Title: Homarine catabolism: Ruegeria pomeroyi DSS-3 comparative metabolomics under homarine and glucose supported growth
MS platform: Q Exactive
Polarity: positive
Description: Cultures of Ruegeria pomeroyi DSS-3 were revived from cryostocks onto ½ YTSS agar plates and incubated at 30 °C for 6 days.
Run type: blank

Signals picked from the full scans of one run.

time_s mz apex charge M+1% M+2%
98 193.1224 5.5e4 - - -
98 270.1700 5.3e4 - - -
99 416.2487 1.1e5 - - -
99 191.0914 8.5e4 - - -
99 153.0911 8.4e4 - - -
99 214.1438 8.3e4 - - -
99 112.0621 6.9e4 - - -
99 334.1494 6.7e4 - - -
99 155.0703 5.9e4 - - -
99 396.1866 5.9e4 - - -
99 268.1391 4.9e4 - - -
99 250.1287 1.5e5 - - -
99 254.1598 1.5e5 - - -
99 87.0447 1.3e5 - - -
99 95.0860 1.2e5 - - -
99 180.1594 1.2e5 - - -
99 173.0809 1.1e5 - - -
99 286.2013 1.1e5 - - -
99 237.1333 1.1e5 - - -
99 298.2223 1.1e5 - - -
99 105.0339 8.9e4 - - -
99 205.1073 8.0e4 - - -
99 295.2110 7.4e4 - - -
99 307.1865 7.1e4 - - -
99 169.0860 6.2e4 - - -
99 187.1264 5.9e4 - - -
100 259.1177 1.8e5 - - -
100 402.2695 1.4e5 - - -
100 340.1603 1.2e5 - - -
100 222.1338 9.9e4 - - -
100 356.2280 9.4e4 - - -
100 398.2018 8.5e4 - - -
100 198.1278 5.6e4 - - -
100 151.1118 5.2e4 - - -
100 484.2386 4.8e4 - - -
101 198.1853 1.8e5 - - -
101 372.2592 1.6e5 - - -
101 281.1959 1.2e5 - - -
101 428.2125 1.1e5 - - -
101 144.1383 9.9e4 - - -
